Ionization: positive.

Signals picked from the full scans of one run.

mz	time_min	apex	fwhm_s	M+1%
112.015	15.27	7.1e1	10	-
147.935	15.27	4.7e1	14	-
526.420	15.27	3.8e1	9	-
138.977	15.29	9.6e1	42	-
117.960	15.29	8.8e1	32	-
139.986	15.29	4.7e1	36	-
372.099	15.36	4.7e1	4	-
554.171	15.37	8.2e1	6	-
371.095	15.37	8.0e1	7	-
555.168	15.37	4.6e1	4	-
537.147	15.37	3.3e1	15	-
715.182	15.42	3.3e1	7	-
614.476	15.44	3.8e1	22	42
149.932	15.51	4.9e1	39	-
715.191	15.51	3.9e1	15	-
271.268	15.53	1.0e3	5	20
256.260	15.54	6.3e1	9	-
240.263	15.56	3.6e1	8	-
112.015	15.59	6.0e1	7	-
391.280	15.63	3.3e1	35	-
484.399	15.66	8.6e1	13	-
243.884	15.66	7.1e1	7	-
282.275	15.68	3.4e1	37	-
338.336	15.73	4.1e2	10	24
384.342	15.73	2.9e2	10	27
406.323	15.73	4.8e1	11	-
410.923	15.83	3.4e1	7	-
408.922	15.85	9.0e1	8	-
111.018	15.85	7.9e1	6	-
406.923	15.85	6.0e1	5	-
570.450	15.85	3.8e1	46	-
395.220	15.87	4.5e1	6	-
147.931	15.88	5.8e1	40	-
526.424	15.88	4.2e1	36	-
536.156	15.88	3.8e1	17	-
536.164	15.97	3.5e1	12	51
284.289	16.02	2.6e2	5	-
228.196	16.05	5.5e1	7	-
228.192	16.07	4.9e1	7	-
310.305	16.09	5.6e2	5	25
147.931	16.10	6.3e1	39	-
102.090	16.12	3.6e1	15	-
271.268	16.22	3.6e1	13	-
336.320	16.24	1.5e2	6	-
149.931	16.27	5.0e1	41	-
149.933	16.46	4.4e1	9	-
149.929	16.51	4.8e1	18	-
101.069	16.56	2.9e2	112	-
392.281	16.73	3.9e1	4	-
610.182	16.90	4.8e1	11	-
611.180	16.92	3.5e1	9	60
536.162	17.06	1.8e2	6	53
338.335	17.07	6.0e2	6	27
228.192	17.07	2.0e2	5	-
226.177	17.07	9.7e1	3	-
144.982	17.07	3.8e1	36	-
102.091	17.16	4.1e1	7	-
147.932	17.19	3.6e1	38	-
149.931	17.43	3.3e1	19	-
102.090	17.62	9.6e1	11	-
102.124	17.62	4.9e1	8	-
226.949	17.74	9.5e1	7	-
362.923	17.74	3.5e1	6	-
430.911	17.75	4.6e1	7	-
698.205	17.75	3.5e1	5	-
494.804	17.82	1.1e2	3	-
100.506	17.84	9.4e2	4	-
111.017	17.84	4.0e2	4	-
112.016	17.84	2.0e2	4	-
144.980	17.84	1.9e2	5	-
100.011	17.84	1.8e2	8	-
248.860	17.84	1.7e2	3	-
101.010	17.84	1.5e2	4	-
289.884	17.84	1.3e2	6	-
299.886	17.84	8.2e1	6	-
137.964	17.86	2.1e2	7	-
154.967	17.86	2.1e2	10	-
125.965	17.86	1.6e2	8	-
108.962	17.86	1.2e2	11	-
178.989	17.86	9.9e1	7	-
270.883	17.86	9.8e1	8	-
153.961	17.86	8.9e1	7	-
271.884	17.86	7.1e1	6	-
115.964	17.87	3.3e2	13	-
158.001	17.87	3.6e1	7	-
124.957	17.89	6.5e1	9	-
225.881	17.91	4.2e1	9	-
145.930	17.92	1.6e2	16	-
141.956	17.94	7.7e2	16	15
113.961	17.94	6.8e2	16	-
112.956	17.94	1.8e2	13	-
182.972	17.94	1.7e2	10	-
111.969	17.94	7.1e1	16	-
136.459	17.94	5.9e1	9	-
201.003	17.94	3.7e1	15	-
411.763	17.94	3.3e1	19	-
258.880	17.96	2.0e2	4	-
303.876	17.96	2.0e2	15	-
246.861	17.96	1.7e2	12	18
159.966	17.96	1.2e2	17	-
117.935	17.96	1.2e2	18	-
259.868	17.96	9.5e1	7	-
263.862	17.96	8.8e1	11	-
156.966	17.96	8.0e1	17	-
139.963	17.96	6.9e1	13	-
410.776	17.96	6.5e1	7	-
131.973	17.96	4.4e1	13	-
244.874	17.96	3.9e1	6	-
597.634	17.96	3.3e1	8	-
158.958	17.97	7.1e2	20	-
114.967	17.97	1.7e2	16	-
453.776	17.97	1.7e2	10	-
408.779	17.97	1.6e2	12	-
261.860	17.97	6.9e1	5	-
512.819	17.97	4.5e1	8	-
128.951	17.99	1.7e2	21	-
275.881	17.99	8.2e1	9	-
449.769	17.99	3.8e1	8	-
130.966	18.01	1.7e2	19	-
287.885	18.01	1.0e2	11	-
451.776	18.01	5.9e1	11	-
155.001	18.01	5.6e1	19	-
253.852	18.01	5.1e1	24	-
640.600	18.01	3.3e1	10	-
298.850	18.03	9.4e1	18	-
300.856	18.03	8.1e1	16	-
484.694	18.03	3.6e1	13	-
406.768	18.04	5.4e1	8	-
449.756	18.04	3.9e1	8	-
638.588	18.04	3.7e1	13	-
441.765	18.04	3.6e1	9	-
301.851	18.06	9.3e1	16	-
257.848	18.06	7.8e1	13	-
256.856	18.06	5.4e1	16	-
447.768	18.06	4.9e1	9	-
443.760	18.06	4.9e1	10	-
332.844	18.06	4.4e1	8	-
331.841	18.06	3.9e1	8	-
302.853	18.08	9.8e1	21	-
444.759	18.08	4.5e1	17	-
407.744	18.09	3.9e1	15	-
303.867	18.13	1.1e2	13	-
402.741	18.14	3.4e1	11	-
125.963	18.16	3.4e1	22	-
261.851	18.18	4.2e1	7	-
384.839	18.23	3.6e1	22	-
380.839	18.25	3.6e1	11	-
382.836	18.30	3.7e1	29	-
156.965	18.31	3.6e1	5	-
383.838	18.31	3.4e1	16	-
380.834	18.31	3.2e1	15	-
182.962	18.40	4.4e1	21	-
184.983	18.71	1.2e2	79	-
114.960	18.71	4.6e1	12	-
117.935	18.71	3.3e1	18	-
142.990	18.79	4.9e1	54	-
117.931	18.86	4.1e1	7	-
182.962	18.88	3.7e1	19	-
147.950	18.96	3.3e1	21	-
114.959	19.32	4.9e1	37	-
